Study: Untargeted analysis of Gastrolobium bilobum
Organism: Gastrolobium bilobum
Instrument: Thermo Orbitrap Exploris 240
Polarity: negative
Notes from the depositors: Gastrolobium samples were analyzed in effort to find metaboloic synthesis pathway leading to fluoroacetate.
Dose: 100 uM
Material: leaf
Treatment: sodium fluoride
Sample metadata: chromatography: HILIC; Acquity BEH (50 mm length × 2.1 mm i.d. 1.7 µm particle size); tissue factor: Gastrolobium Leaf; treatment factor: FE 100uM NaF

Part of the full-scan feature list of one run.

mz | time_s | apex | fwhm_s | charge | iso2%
160.062 | 116 | 1.7e5 | 1 | - | -
309.113 | 116 | 1.5e5 | 1 | - | -
397.075 | 116 | 9.4e4 | 2 | - | -
195.033 | 116 | 7.5e4 | 2 | - | -
265.093 | 116 | 6.4e4 | 1 | - | -
232.987 | 116 | 5.4e4 | 2 | - | -
175.025 | 116 | 5.1e5 | 1 | - | -
297.119 | 116 | 3.3e5 | 2 | 1 | -
275.038 | 116 | 2.5e5 | 1 | - | -
173.009 | 116 | 1.7e5 | 2 | - | -
411.112 | 116 | 1.7e5 | 2 | - | -
172.062 | 116 | 1.7e5 | 1 | - | -
71.014 | 116 | 1.6e5 | 2 | - | -
412.146 | 116 | 1.3e5 | 1 | - | -
114.990 | 116 | 1.3e5 | 3 | - | -
182.066 | 116 | 8.6e4 | 2 | - | -
357.140 | 116 | 8.4e4 | 1 | - | -
128.035 | 116 | 8.4e4 | 2 | - | -
305.018 | 116 | 7.4e4 | 2 | - | -
253.093 | 116 | 7.0e4 | 1 | - | -
231.135 | 116 | 6.3e4 | 1 | - | -
300.102 | 116 | 5.9e4 | 1 | - | -
436.949 | 116 | 5.4e4 | 2 | - | -
131.035 | 116 | 3.1e5 | 2 | - | -
231.049 | 116 | 1.9e5 | 2 | - | -
210.070 | 116 | 1.4e5 | 2 | - | -
187.109 | 116 | 1.4e5 | 2 | - | -
146.046 | 116 | 1.1e5 | 1 | - | -
280.140 | 116 | 8.2e4 | 2 | - | -
439.107 | 116 | 6.2e4 | 2 | - | -
341.109 | 116 | 5.9e4 | 1 | - | -
335.110 | 116 | 5.2e4 | 1 | - | -
119.035 | 116 | 6.4e5 | 2 | 1 | -
371.120 | 116 | 2.5e5 | 2 | - | -
228.072 | 116 | 8.1e4 | 1 | - | -
144.067 | 116 | 7.9e4 | 2 | - | -
297.084 | 116 | 7.7e4 | 1 | - | -
337.114 | 116 | 6.3e4 | 1 | - | -
300.974 | 116 | 6.2e4 | 2 | - | -
299.098 | 117 | 3.8e5 | 1 | - | -
